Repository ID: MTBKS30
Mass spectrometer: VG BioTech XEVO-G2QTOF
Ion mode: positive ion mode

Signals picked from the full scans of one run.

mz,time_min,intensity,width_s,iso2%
140.962,0.74,4.5e2,2,-
66.018,0.74,3.7e2,2,-
287.959,0.74,3.5e2,2,-
158.965,0.74,2.9e2,1,-
265.016,0.74,5.3e2,3,-
220.984,0.74,4.4e2,1,-
411.920,0.75,4.6e2,0,-
524.890,0.75,3.2e2,1,-
116.985,0.75,5.6e2,3,-
88.990,0.75,5.3e2,3,-
525.909,0.75,4.2e2,2,-
498.908,0.75,3.6e2,2,-
68.983,0.75,7.6e2,1,-
134.996,0.75,7.1e2,4,-
203.976,0.75,6.9e2,1,-
386.924,0.75,3.7e2,1,-
254.942,0.75,3.5e2,1,-
204.970,0.75,3.1e2,1,-
74.531,0.75,3.1e2,2,-
272.941,0.75,3.0e2,2,-
227.982,0.75,2.9e2,1,-
232.922,0.75,2.9e2,3,-
314.954,0.75,6.2e2,2,-
263.937,0.75,5.0e2,2,-
411.927,0.75,3.8e2,1,-
642.871,0.75,3.4e2,1,-
203.972,0.76,6.8e2,3,-
158.012,0.76,5.8e2,3,-
640.865,0.76,3.0e2,1,-
270.951,0.76,5.5e2,1,-
106.003,0.76,3.1e2,1,-
220.980,0.76,3.5e2,1,-
287.961,0.76,3.2e2,1,-
198.939,0.76,2.9e2,1,-
314.956,0.76,3.2e2,1,-
240.918,0.76,3.5e2,1,-
125.986,0.77,4.7e2,1,-
216.948,0.77,3.4e2,1,-
265.932,0.77,3.3e2,1,-
411.920,0.77,3.0e2,1,-
133.996,0.77,3.8e2,0,-
149.952,0.77,5.9e2,2,-
412.927,0.77,4.4e2,1,-
269.946,0.77,4.3e2,1,-
198.939,0.77,4.0e2,0,-
520.819,0.78,5.6e2,1,-
351.886,0.78,3.5e2,1,-
520.805,0.78,6.4e2,1,-
352.887,0.78,4.6e2,1,-
490.795,0.78,7.5e2,0,34
350.879,0.78,7.1e2,1,-
520.797,0.78,4.4e2,1,-
604.772,0.78,3.8e2,1,-
336.842,0.79,4.5e2,1,-
324.859,0.79,3.3e2,1,-
406.835,0.79,3.6e2,1,-
408.827,0.79,3.0e2,1,-
406.819,0.79,5.3e2,1,-
323.872,0.79,4.1e2,1,-
489.780,0.79,3.5e2,1,-
656.707,0.79,6.0e2,1,-
910.594,0.79,5.4e2,1,-
740.679,0.79,4.1e2,1,-
994.539,0.79,3.6e2,1,-
656.719,0.79,5.0e2,1,104
826.638,0.79,3.5e2,1,-
574.756,0.79,3.0e2,1,-
742.667,0.80,4.8e2,1,-
376.802,0.80,3.6e2,1,-
658.704,0.80,3.3e2,1,-
291.843,0.80,3.5e2,1,-
572.750,0.80,5.6e2,1,-
966.526,0.80,4.9e2,1,-
1132.434,0.80,2.9e2,1,-
963.565,0.80,4.3e2,1,-
742.682,0.80,3.2e2,1,-
1189.944,0.80,3.0e2,0,-
881.564,0.80,3.0e2,1,-
545.741,0.80,4.7e2,2,-
1216.394,0.80,3.9e2,1,-
1298.404,0.80,3.9e2,1,-
1382.360,0.80,3.2e2,1,-
1134.484,0.80,3.9e2,1,-
1342.370,0.81,4.6e2,1,-
1090.457,0.81,7.2e2,1,-
1175.452,0.81,7.0e2,1,-
1133.457,0.81,6.7e2,2,-
1302.392,0.81,6.1e2,0,-
1440.324,0.81,2.9e2,1,-
1466.294,0.81,2.9e2,2,-
1173.438,0.81,7.6e2,1,-
922.550,0.81,7.2e2,1,-
1468.314,0.81,6.8e2,1,-
882.566,0.81,6.5e2,1,-
210.881,0.81,6.1e2,2,-
1131.470,0.81,6.0e2,2,-
1050.500,0.81,6.0e2,2,-
921.567,0.81,5.6e2,1,-
1007.505,0.81,5.5e2,2,-
1257.396,0.81,5.2e2,2,72
630.689,0.81,4.7e2,1,-
1382.330,0.81,3.9e2,1,-
1341.340,0.81,3.9e2,1,80
965.054,0.81,2.9e2,1,-
1341.389,0.81,2.9e2,1,-
1299.405,0.81,6.2e2,1,-
1217.419,0.81,5.7e2,1,34
1089.466,0.81,5.5e2,1,-
798.607,0.81,3.7e2,3,-
1387.359,0.81,3.4e2,1,-
1214.430,0.82,7.0e2,1,-
1088.482,0.82,5.5e2,1,-
881.573,0.82,3.9e2,2,-
1341.359,0.82,3.1e2,1,-
1006.014,0.82,2.9e2,2,-
1132.491,0.82,6.6e2,1,-
1006.497,0.82,5.7e2,1,-
1469.309,0.82,5.4e2,1,-
1176.401,0.82,4.2e2,1,-
461.777,0.82,3.9e2,1,-
1258.435,0.82,3.2e2,1,-
1132.411,0.82,3.1e2,1,-
1004.537,0.82,2.9e2,1,-
924.552,0.82,2.8e2,1,-
1130.451,0.82,7.1e2,2,-
879.577,0.82,7.0e2,2,-
1007.514,0.82,6.6e2,1,-
1050.479,0.82,5.8e2,1,-
1298.360,0.82,4.3e2,1,-
461.767,0.82,4.1e2,2,-
1004.500,0.82,4.0e2,1,-
795.620,0.82,3.9e2,0,-
1425.317,0.82,3.6e2,1,91
1344.373,0.82,3.2e2,1,-
1049.506,0.82,6.2e2,1,-
1386.343,0.82,6.0e2,1,-
1047.521,0.82,5.6e2,1,-
1216.383,0.82,4.0e2,1,-
714.648,0.82,3.4e2,2,-
1134.456,0.82,6.0e2,2,-
1092.451,0.82,4.8e2,1,-
382.767,0.82,3.7e2,1,-
966.513,0.83,6.4e2,1,-
545.733,0.83,5.1e2,2,-
1133.489,0.83,4.0e2,2,-
963.566,0.83,3.8e2,1,-
1302.338,0.83,3.3e2,1,-
1130.478,0.83,5.6e2,2,-
466.720,0.83,4.1e2,1,-
963.531,0.83,5.5e2,1,-
968.506,0.83,3.8e2,1,-
548.713,0.83,3.6e2,1,-
716.600,0.83,7.0e2,1,-
800.580,0.83,6.2e2,1,-
802.570,0.83,2.9e2,1,-
237.912,0.84,4.9e2,1,-
489.797,0.84,4.8e2,1,-
603.772,0.84,4.6e2,1,-
293.849,0.84,4.0e2,1,-
418.735,0.84,3.5e2,2,-
636.647,0.84,3.1e2,1,-
251.031,0.84,3.6e2,1,-
550.691,0.84,6.3e2,1,-
390.908,0.84,5.9e2,1,-
634.647,0.84,5.3e2,1,-
351.883,0.84,2.9e2,1,-
105.112,0.84,4.8e2,1,-
282.814,0.84,4.5e2,1,-
718.607,0.84,4.4e2,2,-
382.769,0.84,7.0e2,1,-
298.806,0.84,5.4e2,1,-
306.946,0.84,5.2e2,1,-
348.900,0.84,3.0e2,1,-
249.929,0.84,3.5e2,1,-
374.907,0.85,4.0e2,1,-
370.749,0.85,3.5e2,1,-
183.960,0.85,7.3e2,1,-
247.913,0.85,4.2e2,1,-
207.207,0.85,2.9e2,1,-
114.893,0.85,5.8e2,1,-
296.066,0.85,4.5e2,1,-
243.181,0.85,5.7e2,1,-
286.778,0.85,5.6e2,1,-
288.778,0.85,4.1e2,1,-
380.066,0.85,3.3e2,1,-
386.726,0.85,5.8e2,1,-
223.973,0.85,5.7e2,1,-
261.927,0.85,4.2e2,1,-
342.105,0.86,7.7e2,1,-
350.771,0.86,4.8e2,1,-
187.032,0.86,3.1e2,1,-
105.109,0.86,7.2e2,1,-
279.048,0.86,6.5e2,1,-
167.021,0.86,6.0e2,1,-
176.894,0.86,5.4e2,2,-
472.885,0.86,5.3e2,0,-
220.033,0.86,4.8e2,1,-
486.694,0.86,4.6e2,1,-
399.144,0.86,3.4e2,1,-
171.015,0.86,2.9e2,1,-
